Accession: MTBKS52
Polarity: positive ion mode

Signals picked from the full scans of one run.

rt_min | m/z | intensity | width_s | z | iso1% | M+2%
5.42 | 182.982 | 1.4e1 | 7 | - | - | -
5.42 | 236.940 | 5.1e0 | 5 | - | - | -
5.43 | 111.986 | 2.0e1 | 5 | - | - | -
5.44 | 114.970 | 1.3e1 | 6 | - | - | -
5.45 | 112.017 | 2.4e1 | 12 | - | - | -
5.46 | 158.008 | 1.5e1 | 4 | - | - | -
5.46 | 303.887 | 8.1e0 | 4 | - | - | -
5.47 | 659.197 | 2.7e1 | 3 | - | - | -
5.47 | 175.153 | 1.2e1 | 4 | - | - | -
5.47 | 112.959 | 1.0e1 | 4 | - | - | -
5.48 | 744.218 | 3.4e1 | 4 | - | - | -
5.49 | 112.016 | 2.6e1 | 14 | - | - | -
5.49 | 262.862 | 3.0e0 | 5 | - | - | -
5.51 | 771.195 | 1.7e1 | 2 | - | - | -
5.51 | 115.966 | 1.3e1 | 5 | - | - | -
5.51 | 331.083 | 3.3e1 | 4 | - | - | -
5.51 | 834.232 | 1.0e1 | 3 | - | - | -
5.51 | 126.963 | 6.1e0 | 4 | - | - | -
5.51 | 117.932 | 4.1e0 | 5 | - | - | -
5.52 | 111.987 | 2.0e1 | 3 | - | - | -
5.53 | 755.263 | 1.7e1 | 4 | - | - | -
5.54 | 186.958 | 3.8e1 | 14 | - | - | -
5.54 | 802.230 | 1.8e1 | 3 | - | - | -
5.54 | 762.219 | 1.1e1 | 3 | - | - | -
5.54 | 717.218 | 6.1e0 | 4 | - | - | -
5.55 | 110.019 | 2.2e1 | 9 | - | - | -
5.56 | 801.240 | 3.3e1 | 3 | - | - | -
5.56 | 158.006 | 1.8e1 | 6 | - | - | -
5.56 | 169.983 | 1.6e1 | 6 | - | - | -
5.57 | 159.963 | 1.1e1 | 4 | - | - | -
5.58 | 112.961 | 1.6e1 | 7 | - | - | -
5.59 | 236.174 | 5.1e0 | 8 | - | - | -
5.61 | 112.520 | 6.9e0 | 6 | - | - | -
5.61 | 773.301 | 3.0e0 | 4 | - | - | -
5.64 | 110.518 | 5.1e0 | 6 | - | - | -
5.65 | 126.961 | 8.1e0 | 5 | - | - | -
5.66 | 111.983 | 1.9e1 | 4 | - | - | -
5.67 | 145.930 | 1.0e1 | 8 | - | - | -
5.67 | 115.966 | 1.7e1 | 4 | - | - | -
5.67 | 149.960 | 6.1e0 | 3 | - | - | -
5.68 | 114.969 | 1.1e1 | 4 | - | - | -
5.70 | 159.969 | 1.4e1 | 7 | - | - | -
5.70 | 129.961 | 3.0e0 | 5 | - | - | -
5.71 | 169.981 | 1.8e1 | 5 | - | - | -
5.71 | 182.984 | 1.6e1 | 4 | - | - | -
5.71 | 241.886 | 1.2e1 | 3 | - | - | -
5.71 | 671.217 | 9.1e0 | 3 | - | - | -
5.72 | 171.995 | 1.5e1 | 7 | - | - | -
5.76 | 111.522 | 1.1e1 | 9 | - | - | -
5.78 | 213.147 | 1.4e1 | 5 | - | - | -
5.78 | 666.226 | 1.3e1 | 5 | - | - | -
5.79 | 145.931 | 1.5e1 | 4 | - | - | -
5.80 | 102.089 | 5.4e0 | 4 | - | - | -
5.83 | 159.962 | 1.1e1 | 6 | - | - | -
5.83 | 117.937 | 7.1e0 | 5 | - | - | -
5.83 | 130.023 | 3.0e0 | 5 | - | - | -
5.84 | 112.020 | 2.4e1 | 12 | - | - | -
5.84 | 111.987 | 2.0e1 | 6 | - | - | -
5.84 | 112.517 | 6.9e0 | 3 | - | - | -
5.84 | 124.950 | 5.1e0 | 4 | - | - | -
5.85 | 227.025 | 3.1e1 | 3 | - | - | -
5.85 | 169.985 | 1.8e1 | 5 | - | - | -
5.88 | 156.962 | 9.1e0 | 5 | - | - | -
5.89 | 145.932 | 1.3e1 | 4 | - | - | -
5.89 | 100.012 | 4.1e0 | 5 | - | - | -
5.89 | 237.960 | 3.7e1 | 2 | - | - | -
5.89 | 121.033 | 1.7e1 | 4 | - | - | -
5.89 | 143.960 | 1.2e1 | 5 | - | - | -
5.90 | 139.039 | 2.4e1 | 4 | - | - | -
5.90 | 139.986 | 1.2e1 | 4 | - | - | -
5.91 | 158.005 | 1.6e1 | 10 | - | - | -
5.92 | 182.976 | 1.5e1 | 4 | - | - | -
5.92 | 115.967 | 1.4e1 | 5 | - | - | -
5.92 | 367.105 | 1.1e1 | 4 | - | - | -
5.93 | 169.980 | 1.6e1 | 3 | - | - | -
5.94 | 117.942 | 1.0e1 | 7 | - | - | -
5.94 | 493.137 | 7.1e0 | 4 | - | - | -
5.94 | 149.964 | 9.1e0 | 5 | - | - | -
5.94 | 1706.102 | 5.1e0 | 5 | - | - | -
5.95 | 155.980 | 4.1e0 | 6 | - | - | -
5.96 | 1122.986 | 1.2e1 | 3 | - | - | -
5.96 | 102.510 | 4.1e0 | 3 | - | - | -
5.98 | 102.011 | 3.9e0 | 4 | - | - | -
5.99 | 100.512 | 1.3e1 | 6 | - | - | -
5.99 | 113.016 | 6.1e0 | 4 | - | - | -
6.00 | 211.138 | 2.2e1 | 3 | - | - | -
6.00 | 112.963 | 1.5e1 | 5 | - | - | -
6.01 | 111.983 | 2.4e1 | 5 | - | - | -
6.02 | 184.987 | 1.0e1 | 5 | - | - | -
6.02 | 1048.731 | 7.1e0 | 6 | - | - | -
6.05 | 159.964 | 1.1e1 | 7 | - | - | -
6.05 | 147.973 | 5.1e0 | 7 | - | - | -
6.05 | 138.980 | 4.3e0 | 4 | - | - | -
6.06 | 659.199 | 3.1e1 | 4 | - | - | -
6.06 | 171.996 | 1.2e1 | 3 | - | - | -
6.06 | 149.957 | 9.2e0 | 4 | - | - | -
6.07 | 142.973 | 8.1e0 | 2 | - | - | -
6.08 | 112.020 | 2.6e1 | 8 | - | - | -
6.08 | 113.019 | 5.1e0 | 5 | - | - | -
6.09 | 169.986 | 1.5e1 | 7 | - | - | -
